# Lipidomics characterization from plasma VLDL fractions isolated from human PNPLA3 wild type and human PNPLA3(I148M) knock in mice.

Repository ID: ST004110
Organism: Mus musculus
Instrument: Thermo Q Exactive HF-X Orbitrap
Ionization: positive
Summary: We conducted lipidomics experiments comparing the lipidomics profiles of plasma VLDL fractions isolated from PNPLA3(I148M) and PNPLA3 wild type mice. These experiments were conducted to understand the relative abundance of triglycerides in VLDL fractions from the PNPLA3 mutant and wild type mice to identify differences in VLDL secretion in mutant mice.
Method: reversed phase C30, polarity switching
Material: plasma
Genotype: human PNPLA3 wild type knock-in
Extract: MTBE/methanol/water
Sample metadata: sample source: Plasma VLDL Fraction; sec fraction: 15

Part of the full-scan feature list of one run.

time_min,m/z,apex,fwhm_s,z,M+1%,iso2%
24.91,277.2020,1.4e5,15,-,-,-
24.91,235.1915,1.4e5,9,-,-,-
24.93,1071.0609,4.0e5,183,-,-,-
24.93,266.1476,2.1e5,26,-,-,-
24.93,791.6901,2.0e5,14,-,-,-
24.93,1071.9397,1.8e5,24,-,-,-
24.93,549.4818,1.7e5,24,-,-,-
24.93,293.1721,1.5e5,17,-,-,-
24.94,220.1057,1.7e5,39,-,-,-
24.94,735.6384,1.7e5,45,-,-,-
24.96,875.7562,2.0e5,21,-,-,-
24.97,1022.1037,3.3e5,69,-,-,-
24.97,475.3938,1.7e5,17,-,-,-
24.97,212.1758,1.6e5,16,-,-,-
24.97,311.2557,1.6e5,30,-,-,-
24.97,769.6915,1.5e5,8,-,-,-
24.97,313.9961,1.5e5,13,-,-,-
24.97,689.6435,1.5e5,6,-,-,-
24.99,1070.0574,4.5e5,189,-,-,-
24.99,204.1595,1.9e5,88,-,-,-
24.99,830.7105,1.9e5,125,-,-,-
24.99,276.1569,1.4e5,7,-,-,-
24.99,357.1517,1.4e5,5,-,-,-
25.00,665.5995,2.6e5,101,-,-,-
25.00,263.0816,2.3e5,131,-,-,-
25.00,339.2138,2.1e5,14,-,-,-
25.00,542.4267,1.9e5,35,-,-,-
25.00,477.4784,1.8e5,16,-,-,-
25.02,787.6880,2.3e5,25,-,-,-
25.02,255.2179,1.8e5,33,-,-,-
25.03,1155.1560,2.5e5,151,-,-,-
25.03,453.3254,1.8e5,12,-,-,-
25.03,211.0966,1.7e5,21,-,-,-
25.03,798.7201,1.5e5,10,-,-,-
25.03,321.1664,1.5e5,12,-,-,-
25.03,371.1022,1.5e5,12,-,-,-
25.03,252.1087,1.4e5,11,-,-,-
25.03,593.5685,1.2e5,4,-,-,-
25.04,1050.1344,2.4e5,140,-,-,-
25.04,406.2930,2.2e5,70,-,-,-
25.06,283.0803,3.9e5,185,-,-,-
25.06,743.6776,1.5e5,15,-,-,-
25.06,694.6901,1.4e5,8,-,-,-
25.06,249.0958,1.4e5,7,-,-,-
25.06,294.2279,1.3e5,5,-,-,-
25.09,1100.0945,1.8e5,14,-,-,-
25.09,335.9782,1.6e5,10,-,-,-
25.10,1182.1841,2.0e5,13,-,-,-
25.10,577.5703,1.7e5,10,-,-,-
25.10,351.2138,1.5e5,8,-,-,-
25.10,297.1921,1.3e5,7,-,-,-
25.10,499.4037,1.2e5,7,-,-,-
25.12,246.1203,2.0e5,32,-,-,-
25.12,990.8660,1.9e5,21,-,-,-
25.12,496.3847,1.6e5,14,-,-,-
25.12,332.1489,1.5e5,4,-,-,-
25.12,235.1915,1.5e5,9,-,-,-
25.12,305.1574,1.4e5,9,-,-,-
25.13,432.2807,2.2e5,95,-,-,-
25.13,421.3518,2.2e5,27,-,-,-
25.13,518.2601,1.9e5,73,-,-,-
25.13,408.3322,1.9e5,31,-,-,-
25.13,407.3348,1.7e5,13,-,-,-
25.13,1013.9949,1.6e5,10,-,-,-
25.13,240.1531,1.6e5,4,-,-,-
25.13,349.2344,1.5e5,6,-,-,-
25.13,969.8902,1.5e5,12,-,-,-
25.13,365.1551,1.3e5,7,-,-,-
25.15,350.2664,4.0e5,148,-,-,-
25.15,231.1202,3.0e5,150,-,-,-
25.15,224.9448,2.0e5,10,-,-,-
25.15,1183.1863,1.7e5,7,-,-,-
25.15,440.3139,1.7e5,13,-,-,-
25.15,243.1704,1.4e5,11,-,-,-
25.15,293.1722,1.3e5,5,-,-,-
25.16,739.5734,4.5e5,137,1,55,-
25.16,325.2598,1.8e5,24,-,-,-
25.16,269.2108,1.4e5,6,-,-,-
25.18,310.1122,1.2e5,8,-,-,-
25.19,1044.0324,1.5e5,9,-,-,-
25.21,1126.1213,3.4e5,152,-,-,-
25.21,308.2432,2.3e5,149,-,-,-
25.21,938.0091,2.1e5,28,-,-,-
25.21,263.0815,2.0e5,9,-,-,-
25.21,432.2382,2.0e5,57,-,-,-
25.21,537.5058,1.7e5,16,-,-,-
25.21,222.1713,1.5e5,22,-,-,-
25.22,393.3326,3.8e5,243,-,-,-
25.22,547.2890,1.7e5,10,-,-,-
25.22,509.4747,1.6e5,17,-,-,-
25.22,908.9746,1.5e5,10,-,-,-
25.22,666.6022,1.4e5,5,-,-,-
25.23,685.4364,3.8e5,148,1,39,-
25.23,770.6896,3.5e5,136,-,-,-
25.23,216.1594,1.6e5,13,-,-,-
25.25,209.1649,1.7e5,16,-,-,-
25.25,669.6283,1.6e5,21,-,-,-
25.25,369.3497,1.5e5,4,-,-,-
25.25,420.3318,1.3e5,5,-,-,-
25.26,215.1755,2.3e5,152,-,-,-
25.26,257.1361,1.8e5,16,-,-,-
25.28,265.1270,2.9e5,60,-,-,-
25.28,261.1961,1.9e5,17,-,-,-
25.28,220.1058,1.8e5,4,-,-,-
25.29,341.2662,4.5e5,140,-,-,-
25.29,248.1120,2.6e5,149,-,-,-
25.29,373.1832,2.1e5,31,-,-,-
25.31,311.2077,2.4e5,9,-,-,-
25.31,204.1241,2.4e5,43,-,-,-
25.31,316.1727,2.2e5,6,-,-,-
25.31,272.1858,1.7e5,4,-,-,-
25.32,297.1221,4.8e5,39,-,-,-
25.32,277.1405,4.5e5,52,-,-,-
25.32,263.1250,4.4e5,134,-,-,-
25.32,385.2926,3.6e5,10,-,-,-
25.32,276.1568,3.4e5,11,-,-,-
25.32,207.1493,3.1e5,12,-,-,-
25.32,369.2978,2.8e5,111,-,-,-
25.32,241.0697,2.7e5,16,-,-,-
25.32,257.1143,2.5e5,15,-,-,-
25.32,212.1758,2.5e5,12,-,-,-
25.32,251.1252,2.4e5,22,-,-,-
25.32,281.1595,2.3e5,68,-,-,-
25.34,214.1299,4.9e5,20,-,-,-
25.34,361.2329,4.6e5,9,-,-,-
25.34,254.1244,4.5e5,10,-,-,-
25.34,243.1452,4.4e5,38,-,-,-
25.34,244.1405,4.3e5,9,-,-,-
25.34,249.1336,3.8e5,7,-,-,-
25.34,309.2280,3.6e5,33,-,-,-
25.34,282.1175,3.5e5,17,-,-,-
25.34,210.1602,3.4e5,20,-,-,-
25.34,218.1264,3.2e5,6,-,-,-
25.34,263.1494,3.0e5,28,-,-,-
25.34,457.2776,2.9e5,17,-,-,-
25.34,243.0914,2.8e5,16,-,-,-
25.34,307.2127,2.7e5,12,-,-,-
25.34,271.1764,2.7e5,30,-,-,-
25.34,256.1405,2.7e5,10,-,-,-
25.34,322.1620,2.7e5,9,-,-,-
25.34,330.1881,2.5e5,4,-,-,-
25.34,343.2243,2.5e5,153,-,-,-
25.34,305.1571,2.5e5,7,-,-,-
25.34,265.1407,2.4e5,18,-,-,-
25.34,341.2297,2.3e5,29,-,-,-
25.34,413.3238,2.3e5,5,-,-,-
25.34,291.2540,2.2e5,16,-,-,-
25.34,343.2457,2.1e5,75,-,-,-
25.34,347.1938,2.0e5,13,-,-,-
25.35,248.1507,4.6e5,8,-,-,-
25.35,274.1510,4.3e5,7,-,-,-
25.35,231.1352,4.3e5,14,-,-,-
25.35,277.2023,4.0e5,13,-,-,-
25.35,289.1166,4.0e5,29,-,-,-
25.35,295.2130,3.9e5,13,-,-,-
25.35,240.1081,3.8e5,10,-,-,-
25.35,367.2453,3.8e5,14,-,-,-
25.35,233.1398,3.8e5,11,-,-,-
25.35,233.0784,3.8e5,160,-,-,-
25.35,369.2247,3.8e5,9,-,-,-
25.35,296.1332,3.7e5,7,-,-,-
25.35,293.1973,3.7e5,12,-,-,-
25.35,372.1990,3.4e5,5,-,-,-
25.35,220.1193,3.4e5,10,-,-,-
25.35,262.1295,3.4e5,5,-,-,-
25.35,261.1710,3.3e5,9,-,-,-
25.35,387.2106,3.3e5,5,-,-,-
25.35,392.9939,3.1e5,8,-,-,-
25.35,255.1451,3.0e5,11,-,-,-
25.35,293.2699,3.0e5,115,-,-,-
25.35,247.1918,2.8e5,11,-,-,-
25.35,276.1453,2.8e5,4,-,-,-
25.35,232.1548,2.8e5,26,-,-,-
25.35,297.1922,2.7e5,14,-,-,-
25.35,279.1440,2.7e5,76,-,-,-
25.35,296.1713,2.7e5,11,-,-,-
25.35,282.1924,2.4e5,23,-,-,-
25.35,285.1553,2.3e5,7,-,-,-
25.35,358.1832,2.2e5,4,-,-,-
25.35,307.2491,2.2e5,166,-,-,-
25.35,259.1517,2.1e5,8,-,-,-
25.35,298.1871,1.8e5,5,-,-,-
25.37,288.9220,4.9e5,5,-,-,-
25.37,321.1663,4.6e5,10,-,-,-
25.37,430.9139,4.6e5,5,-,-,-
25.37,228.1457,4.3e5,25,-,-,-
25.37,395.2155,4.3e5,7,-,-,-
25.37,401.2265,3.9e5,6,-,-,-
25.37,399.2104,3.8e5,6,-,-,-
25.37,267.1566,3.8e5,14,-,-,-
25.37,335.1823,3.7e5,11,-,-,-
25.37,295.9566,3.6e5,6,-,-,-
25.37,267.1446,3.5e5,9,-,-,-
25.37,336.1775,3.5e5,8,-,-,-
25.37,212.1144,3.4e5,5,-,-,-
25.37,307.1766,3.4e5,7,-,-,-
25.37,338.1931,3.3e5,7,-,-,-
25.37,241.1295,3.3e5,19,-,-,-
25.37,249.2074,3.3e5,9,-,-,-
25.37,277.1658,3.2e5,9,-,-,-
25.37,264.1819,3.1e5,12,-,-,-
25.37,250.1297,3.0e5,9,-,-,-
25.37,266.1237,3.0e5,11,-,-,-
25.37,210.1350,3.0e5,10,-,-,-
25.37,381.2244,2.9e5,8,-,-,-
25.37,387.3231,2.8e5,13,-,-,-
25.37,283.1515,2.8e5,12,-,-,-
25.37,293.1610,2.8e5,6,-,-,-
25.37,277.1772,2.7e5,14,-,-,-
25.37,280.1394,2.7e5,6,-,-,-
25.37,305.1971,2.7e5,7,-,-,-
25.37,285.1921,2.7e5,19,-,-,-
25.37,252.1087,2.6e5,14,-,-,-
25.37,359.2917,2.4e5,4,-,-,-
25.37,248.1869,2.4e5,252,-,-,-
25.37,291.2180,2.4e5,24,-,-,-
25.37,343.2093,2.3e5,12,-,-,-
25.37,289.2386,2.3e5,12,-,-,-
25.37,262.1661,2.1e5,12,-,-,-
25.37,370.1833,1.9e5,7,-,-,-
25.37,292.2132,1.9e5,10,-,-,-
25.38,303.1565,4.8e5,6,-,-,-
25.38,272.9445,4.6e5,6,-,-,-
25.38,439.2046,4.6e5,6,-,-,-
25.38,279.1565,4.6e5,12,-,-,-
25.38,222.1352,4.4e5,14,-,-,-
25.38,382.1828,4.3e5,5,-,-,-
25.38,351.2502,4.3e5,19,-,-,-
25.38,443.2369,4.3e5,6,-,-,-
25.38,354.1878,4.2e5,6,-,-,-
25.38,357.1882,3.7e5,6,-,-,-
25.38,356.2034,3.7e5,7,-,-,-
25.38,307.1501,3.7e5,11,-,-,-
25.38,280.1765,3.6e5,12,-,-,-
25.38,439.2416,3.6e5,6,-,-,-
25.38,308.1827,3.4e5,8,-,-,-
25.38,230.1865,3.3e5,10,-,-,-
25.38,213.2074,3.3e5,11,-,-,-
25.38,266.1975,3.3e5,20,-,-,-
25.38,384.1991,3.3e5,4,-,-,-
25.38,347.2188,3.2e5,8,-,-,-
25.38,238.1296,3.2e5,8,-,-,-
25.38,210.1057,3.2e5,10,-,-,-
25.38,278.1975,3.2e5,7,-,-,-
25.38,309.2397,3.1e5,18,-,-,-
25.38,393.1992,3.1e5,5,-,-,-
25.38,291.1811,3.0e5,8,-,-,-
25.38,250.1663,3.0e5,19,-,-,-
25.38,365.2294,2.9e5,9,-,-,-
25.38,407.2151,2.9e5,6,-,-,-
25.38,377.2047,2.9e5,7,-,-,-
25.38,397.2311,2.5e5,6,-,-,-
25.38,327.2139,2.5e5,28,-,-,-
25.38,217.1660,2.4e5,25,-,-,-
25.38,349.1605,2.4e5,4,-,-,-
25.38,335.1446,2.3e5,11,-,-,-
25.38,256.2019,2.3e5,4,-,-,-
25.38,362.1931,2.0e5,7,-,-,-
25.38,401.3024,1.9e5,24,-,-,-
25.38,312.1776,1.7e5,9,-,-,-
25.39,291.1561,4.7e5,11,-,-,-
25.39,220.9347,4.7e5,8,-,-,-
25.39,351.2140,4.6e5,11,-,-,-
25.39,329.1567,4.6e5,7,-,-,-
25.39,409.2308,4.5e5,6,-,-,-
25.39,295.1510,4.5e5,10,-,-,-
25.39,381.2362,4.4e5,7,-,-,-
25.39,247.1555,4.0e5,10,-,-,-
25.39,467.2358,4.0e5,4,-,-,-
25.39,333.2032,3.9e5,10,-,-,-
25.39,441.2204,3.9e5,8,-,-,-
25.39,291.1927,3.7e5,15,-,-,-
25.39,236.1508,3.6e5,14,-,-,-
25.39,349.2097,3.5e5,8,-,-,-
25.39,411.2099,3.4e5,5,-,-,-
25.39,251.1615,3.4e5,22,-,-,-
25.39,233.1761,3.3e5,14,-,-,-
25.39,421.2308,3.2e5,5,-,-,-
25.39,263.1615,3.1e5,10,-,-,-
25.39,469.2520,2.9e5,5,-,-,-
25.39,423.2096,2.8e5,5,-,-,-
25.39,334.1986,2.8e5,5,-,-,-
25.39,301.1872,2.7e5,8,-,-,-
25.39,363.2136,2.7e5,7,-,-,-
25.39,348.1778,2.7e5,4,-,-,-
25.39,396.1990,2.7e5,5,-,-,-
25.39,201.1712,2.7e5,26,-,-,-
25.39,451.2412,2.6e5,5,-,-,-
25.39,465.2195,2.5e5,4,-,-,-
25.39,363.2503,2.5e5,13,-,-,-
25.39,437.2256,2.5e5,4,-,-,-
25.39,265.1322,2.5e5,5,-,-,-
25.39,459.2310,2.4e5,5,-,-,-
25.39,213.0048,2.4e5,5,-,-,-
25.39,294.1925,2.3e5,12,-,-,-
25.39,317.1937,2.3e5,34,-,-,-
25.39,391.2201,2.2e5,8,-,-,-
25.39,451.2033,2.2e5,4,-,-,-
25.39,333.1659,2.2e5,11,-,-,-
25.39,275.1865,2.1e5,22,-,-,-
25.39,303.1928,2.0e5,16,-,-,-
25.39,204.9572,2.0e5,3,-,-,-
25.39,365.2661,2.0e5,14,-,-,-
25.41,345.2398,4.0e5,10,-,-,-
25.41,219.1606,3.7e5,14,-,-,-
25.41,352.2088,3.7e5,9,-,-,-
25.41,412.3184,3.6e5,10,-,-,-
25.41,403.3182,3.6e5,13,-,-,-
25.41,331.2240,3.5e5,16,-,-,-
25.41,305.1720,3.3e5,13,-,-,-
25.41,232.1205,2.9e5,7,-,-,-
25.41,349.1981,2.8e5,10,-,-,-
25.41,322.1984,2.7e5,9,-,-,-
25.41,273.0857,2.6e5,11,-,-,-
25.41,319.1878,2.6e5,13,-,-,-
25.41,266.1611,2.6e5,10,-,-,-
25.41,320.1831,2.5e5,9,-,-,-
25.41,366.2249,2.3e5,9,-,-,-
25.41,423.2466,2.2e5,4,-,-,-
25.41,243.0195,2.1e5,22,-,-,-
25.41,383.2155,1.9e5,11,-,-,-
25.41,329.2068,1.9e5,10,-,-,-
25.42,242.1725,4.0e5,9,-,-,-
25.42,305.2084,3.9e5,16,-,-,-
25.42,307.2240,3.7e5,19,-,-,-
25.42,281.2082,2.8e5,12,-,-,-
25.42,257.1972,2.7e5,9,-,-,-
25.42,350.1934,2.7e5,9,-,-,-
25.42,299.2079,2.4e5,13,-,-,-
25.42,280.2132,1.5e5,20,-,-,-
25.44,242.1977,4.2e5,12,-,-,-
25.44,347.2554,4.1e5,16,-,-,-
25.44,245.1071,2.8e5,17,-,-,-
25.44,303.2542,2.7e5,15,-,-,-
25.44,254.1974,2.2e5,18,-,-,-
25.44,207.0877,2.0e5,6,-,-,-
25.44,315.2392,1.9e5,5,-,-,-
25.44,220.1557,1.9e5,10,-,-,-
25.44,251.1980,1.8e5,12,-,-,-
25.44,259.0701,1.7e5,7,-,-,-
25.44,204.0883,1.5e5,15,-,-,-
25.45,347.2303,4.8e5,10,-,-,-
25.45,311.2188,4.7e5,24,-,-,-
25.45,301.2234,4.0e5,11,-,-,-
25.45,240.1823,3.5e5,24,-,-,-
25.45,321.2396,3.3e5,23,-,-,-
25.45,339.2503,2.9e5,13,-,-,-
25.45,216.1457,2.6e5,41,-,-,-
25.45,277.1284,1.6e5,21,-,-,-
25.45,257.0705,1.6e5,16,-,-,-
25.47,349.2710,2.8e5,14,-,-,-
25.47,355.2452,1.7e5,14,-,-,-
25.47,308.2077,1.3e5,4,-,-,-
25.48,234.1349,3.1e5,18,-,-,-
25.48,305.0290,2.7e5,26,-,-,-
25.48,305.2448,2.6e5,16,-,-,-
25.48,316.1509,2.5e5,13,-,-,-
25.48,381.2609,1.7e5,12,-,-,-
25.50,321.1782,2.0e5,15,-,-,-
25.50,384.2869,1.6e5,10,-,-,-
25.51,314.1526,4.1e5,14,-,-,-
25.51,292.1515,3.9e5,16,-,-,-
25.51,259.1876,3.5e5,13,-,-,-
25.51,305.2337,2.0e5,8,-,-,-
25.51,435.2212,1.7e5,9,-,-,-
25.51,371.2154,1.4e5,13,-,-,-
25.51,248.1352,1.4e5,16,-,-,-
25.51,232.1123,1.4e5,18,-,-,-
25.51,349.1731,1.3e5,12,-,-,-
25.51,231.1816,1.3e5,10,-,-,-
25.51,268.0144,1.2e5,22,-,-,-
25.51,363.1887,1.1e5,12,-,-,-
25.51,415.3179,1.0e5,6,-,-,-
25.53,275.1615,3.6e5,25,-,-,-
25.53,247.1766,1.9e5,12,-,-,-
25.55,360.1582,2.2e5,12,-,-,-
25.55,383.2516,1.6e5,14,-,-,-
25.55,260.1835,1.4e5,17,-,-,-
25.55,224.9463,1.3e5,12,-,-,-
25.55,222.1795,1.2e5,12,-,-,-
25.55,290.1973,1.2e5,10,-,-,-
25.56,314.1932,2.1e5,14,-,-,-
25.56,319.1726,1.6e5,15,-,-,-
25.56,276.1818,1.3e5,22,-,-,-
25.56,248.1242,1.2e5,15,-,-,-
25.57,273.1921,3.2e5,22,-,-,-
25.57,241.1772,1.3e5,21,-,-,-
25.57,210.1431,1.1e5,16,-,-,-
25.57,315.1559,1.0e5,8,-,-,-
25.57,353.2046,1.0e5,12,-,-,-
25.59,288.1778,4.0e5,16,-,-,-
25.59,230.1614,2.0e5,17,-,-,-
25.59,307.0315,1.9e5,21,-,-,-
25.59,214.1664,1.8e5,21,-,-,-
25.59,298.2069,1.8e5,17,-,-,-
25.59,317.1831,1.7e5,16,-,-,-
25.59,296.1830,1.4e5,23,-,-,-
25.59,351.1888,1.3e5,14,-,-,-
25.59,306.1674,1.2e5,20,-,-,-
25.60,225.1607,4.5e5,14,-,-,-
